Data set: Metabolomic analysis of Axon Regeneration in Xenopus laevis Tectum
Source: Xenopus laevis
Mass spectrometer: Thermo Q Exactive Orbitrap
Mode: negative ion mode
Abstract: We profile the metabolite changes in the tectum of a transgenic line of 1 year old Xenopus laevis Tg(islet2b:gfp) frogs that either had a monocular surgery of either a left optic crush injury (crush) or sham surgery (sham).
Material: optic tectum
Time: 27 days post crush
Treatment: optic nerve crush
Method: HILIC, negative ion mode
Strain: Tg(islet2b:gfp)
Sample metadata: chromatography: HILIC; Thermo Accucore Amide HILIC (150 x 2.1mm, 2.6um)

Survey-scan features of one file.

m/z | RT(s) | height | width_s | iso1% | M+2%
91.002 | 4 | 1.7e6 | 3 | - | -
91.002 | 7 | 4.0e6 | 9 | 2 | 1
134.864 | 7 | 3.2e6 | 4 | - | -
136.862 | 7 | 7.5e5 | 7 | - | -
164.835 | 7 | 2.0e5 | 3 | - | -
205.839 | 7 | 1.9e5 | 6 | - | -
207.836 | 7 | 1.8e5 | 6 | 2 | 31
91.002 | 8 | 1.8e6 | 5 | 5 | 2
197.807 | 9 | 2.4e6 | 7 | 2 | -
132.867 | 9 | 2.2e6 | 5 | - | -
112.984 | 9 | 1.9e6 | 5 | - | -
160.841 | 9 | 6.7e5 | 5 | 3 | 93
218.093 | 9 | 3.6e5 | 6 | 12 | -
235.084 | 9 | 2.9e5 | 6 | 11 | -
173.091 | 9 | 2.8e5 | 6 | 3 | -
201.802 | 9 | 2.3e5 | 6 | 3 | 9
80.974 | 9 | 2.1e5 | 7 | - | -
164.835 | 9 | 1.5e5 | 3 | - | -
91.002 | 10 | 3.8e6 | 6 | 2 | 1
134.864 | 14 | 3.9e5 | 5 | - | -
91.002 | 17 | 9.6e5 | 4 | - | -
132.867 | 18 | 2.1e6 | 8 | - | -
134.864 | 18 | 1.9e6 | 9 | - | -
197.807 | 18 | 1.6e6 | 5 | - | -
195.810 | 18 | 1.2e6 | 5 | - | -
199.805 | 18 | 7.4e5 | 5 | - | -
162.838 | 18 | 4.9e5 | 9 | 2 | 32
136.862 | 18 | 4.9e5 | 5 | - | -
160.841 | 18 | 4.4e5 | 5 | 3 | -
155.873 | 18 | 2.2e5 | 5 | - | -
112.984 | 20 | 1.8e6 | 6 | - | -
112.984 | 23 | 1.5e6 | 5 | - | -
136.862 | 24 | 5.2e5 | 5 | - | -
160.841 | 24 | 5.2e5 | 4 | - | -
155.873 | 24 | 2.1e5 | 5 | - | -
134.864 | 28 | 1.6e6 | 5 | - | -
91.002 | 28 | 1.2e6 | 7 | - | -
162.838 | 28 | 4.5e5 | 6 | 2 | 33
132.867 | 29 | 1.8e6 | 5 | - | -
136.862 | 29 | 4.7e5 | 8 | - | -
235.084 | 29 | 1.6e5 | 6 | - | -
221.800 | 29 | 1.6e5 | 10 | - | -
165.000 | 29 | 1.6e5 | 10 | - | -
160.841 | 30 | 3.6e5 | 5 | 3 | 2
212.979 | 30 | 1.5e5 | 20 | - | -
91.002 | 31 | 1.6e6 | 5 | - | -
134.864 | 35 | 1.3e6 | 4 | - | -
91.002 | 36 | 9.5e5 | 10 | - | -
136.862 | 39 | 2.4e5 | 4 | - | -
91.002 | 40 | 3.0e6 | 5 | 2 | -
134.864 | 40 | 2.0e6 | 4 | - | -
160.841 | 40 | 5.7e5 | 4 | - | -
155.873 | 40 | 2.0e5 | 7 | - | -
164.835 | 40 | 1.8e5 | 13 | - | -
91.002 | 42 | 5.4e5 | 4 | 12 | -
134.864 | 44 | 1.2e6 | 5 | - | -
162.838 | 44 | 4.5e5 | 4 | - | -
132.867 | 46 | 2.3e6 | 10 | - | -
172.087 | 46 | 2.2e6 | 4 | 10 | 1
134.864 | 46 | 1.6e6 | 4 | - | -
136.862 | 46 | 5.6e5 | 8 | - | -
218.093 | 46 | 3.6e5 | 4 | 11 | -
223.798 | 46 | 2.9e5 | 5 | 5 | 54
221.800 | 46 | 2.9e5 | 5 | - | -
165.000 | 46 | 2.3e5 | 5 | 4 | -
80.974 | 46 | 2.1e5 | 4 | - | -
190.928 | 46 | 1.5e5 | 3 | 4 | -
189.858 | 46 | 1.5e5 | 4 | 3 | -
91.002 | 53 | 1.5e6 | 4 | 3 | 1
160.841 | 54 | 1.3e6 | 4 | 3 | 57
164.835 | 54 | 3.9e5 | 4 | - | -
201.802 | 54 | 2.9e5 | 17 | - | -
187.860 | 54 | 2.6e5 | 5 | 3 | 60
205.839 | 54 | 1.4e5 | 4 | 2 | 97
91.002 | 55 | 2.2e6 | 6 | 2 | 1
91.002 | 58 | 1.5e6 | 5 | - | -
132.867 | 58 | 3.5e5 | 3 | - | -
195.810 | 59 | 2.3e6 | 20 | 2 | -
160.841 | 69 | 4.6e5 | 9 | - | -
195.810 | 70 | 2.6e6 | 8 | 2 | 1
112.984 | 70 | 1.4e6 | 7 | 0 | -
158.990 | 70 | 2.0e5 | 6 | - | -
197.807 | 71 | 3.3e6 | 37 | 2 | -
160.841 | 71 | 6.7e5 | 4 | - | -
162.838 | 71 | 6.1e5 | 5 | - | -
164.835 | 71 | 1.9e5 | 5 | - | -
193.815 | 71 | 1.6e5 | 35 | - | -
195.810 | 77 | 2.2e6 | 8 | - | -
112.984 | 78 | 1.8e6 | 8 | - | -
187.860 | 78 | 8.1e5 | 5 | 3 | 63
132.867 | 78 | 7.0e5 | 5 | - | -
134.864 | 78 | 3.5e5 | 4 | - | -
136.862 | 78 | 1.9e5 | 5 | - | -
222.830 | 78 | 1.7e5 | 17 | - | -
224.827 | 78 | 1.6e5 | 15 | 2 | 35
158.990 | 78 | 1.4e5 | 5 | - | -
214.880 | 79 | 1.7e6 | 4 | 0 | 31
241.899 | 79 | 1.3e6 | 4 | 0 | 15
221.800 | 79 | 1.7e5 | 4 | 1 | 95
91.002 | 81 | 1.4e6 | 7 | 2 | 1
